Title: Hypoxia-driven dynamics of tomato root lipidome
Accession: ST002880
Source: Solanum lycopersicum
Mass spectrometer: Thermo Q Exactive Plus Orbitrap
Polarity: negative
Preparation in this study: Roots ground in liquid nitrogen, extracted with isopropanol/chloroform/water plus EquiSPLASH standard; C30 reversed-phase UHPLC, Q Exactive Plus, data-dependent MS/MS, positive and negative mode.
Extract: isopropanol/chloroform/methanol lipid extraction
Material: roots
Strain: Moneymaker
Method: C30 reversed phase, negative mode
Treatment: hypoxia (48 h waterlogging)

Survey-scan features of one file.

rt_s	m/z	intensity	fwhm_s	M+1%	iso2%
409	255.2329	4.9e5	17	19	-
409	342.8549	4.2e5	110	-	-
409	610.3906	4.2e5	8	56	-
409	301.2385	3.5e5	19	16	-
409	243.0517	3.4e5	8	-	-
409	341.8572	3.3e5	100	-	-
409	353.1638	3.3e5	16	12	-
409	220.8770	2.1e5	16	-	-
409	371.1531	2.1e5	16	-	-
409	383.2592	1.9e5	19	30	-
409	343.8523	1.4e5	29	-	-
409	390.1273	1.3e5	16	27	-
409	261.9140	1.2e5	41	-	-
409	294.9504	1.1e5	19	-	-
409	314.8605	1.0e5	17	-	-
409	218.8774	9.8e4	10	-	-
409	188.8869	8.8e4	18	-	-
409	433.1132	7.9e4	11	-	-
409	162.9301	7.7e4	8	-	-
409	260.9162	7.2e4	35	-	-
409	112.9977	6.9e4	11	-	-
409	387.2477	6.1e4	17	-	-
409	265.1478	6.0e4	27	-	-
409	543.0617	6.0e4	16	-	-
409	525.0034	5.8e4	8	-	-
409	429.1127	5.8e4	6	-	-
409	374.1321	5.7e4	19	-	-
409	553.0907	5.7e4	16	-	-
409	313.8626	5.6e4	29	-	-
409	403.1626	5.4e4	14	-	-
409	334.8235	5.4e4	21	-	-
409	189.8882	5.4e4	21	-	-
409	186.8872	5.2e4	25	-	-
409	399.1647	5.1e4	16	-	-
409	139.0056	5.1e4	24	-	-
409	320.8606	5.1e4	22	-	-
410	468.1433	7.8e4	19	-	-
412	113.0230	2.3e5	29	-	-
412	112.9804	1.4e5	24	-	-
412	115.9599	1.2e5	24	-	-
414	764.4506	1.5e5	22	51	-
414	597.1886	7.0e4	29	-	-
417	410.1765	1.4e5	18	26	-
417	127.0388	1.1e5	88	-	-
417	424.1773	9.8e4	18	-	-
418	144.9160	8.1e4	6	-	-
420	115.9149	1.2e5	24	-	-
420	428.1744	7.9e4	14	34	-
420	401.8807	4.9e4	54	-	-
423	499.3640	4.8e5	22	37	6
423	112.9892	1.3e5	8	-	-
423	148.9379	1.1e5	121	-	-
423	655.1596	1.0e5	8	44	-
425	281.2486	3.6e5	18	17	-
425	327.2541	2.2e5	18	24	-
425	596.3933	2.0e5	13	33	-
425	112.9803	1.2e5	27	-	-
425	437.2054	7.9e4	38	42	-
425	416.1429	5.9e4	14	-	-
426	540.1488	3.7e5	18	42	12
426	158.9104	1.3e5	11	-	-
426	116.9233	8.8e4	37	-	-
426	379.1793	8.6e4	16	-	-
426	397.1686	7.9e4	16	-	-
426	494.1590	6.3e4	18	-	-
426	662.4221	5.7e4	14	-	-
428	112.9458	1.4e5	29	-	-
431	115.9153	1.2e5	26	-	-
431	144.9280	7.7e4	24	-	-
431	115.9249	6.9e4	78	-	-
431	840.5395	6.8e4	17	32	-
431	676.3982	6.6e4	21	52	-
431	415.8813	5.5e4	19	-	-
433	213.9101	2.0e5	30	-	-
433	144.9798	7.4e4	33	-	-
433	112.9976	5.9e4	19	-	-
433	241.9133	5.5e4	14	-	-
434	100.9245	4.8e5	22	-	-
434	173.9252	3.3e5	19	-	-
434	257.9084	2.1e5	18	-	-
434	144.9161	9.8e4	35	-	-
434	781.4736	5.7e4	13	-	-
436	417.8757	3.9e5	19	34	13
436	274.8958	9.5e4	88	-	-
436	301.9039	8.9e4	18	-	-
436	144.9281	8.7e4	21	-	-
436	299.7762	6.3e4	19	-	-
438	115.8793	1.2e5	27	-	-
438	213.9180	8.9e4	18	-	-
438	371.8856	6.4e4	13	-	-
438	119.9306	5.5e4	21	-	-
439	293.8697	1.1e5	18	-	-
439	525.3794	5.6e4	21	-	-
439	305.8966	5.3e4	16	-	-
441	304.8984	2.1e5	21	-	-
441	197.8558	1.2e5	22	-	-
441	112.9976	6.2e4	8	-	-
441	228.9053	5.8e4	18	-	-
441	201.8487	5.5e4	38	-	-
442	115.9152	1.3e5	27	-	-
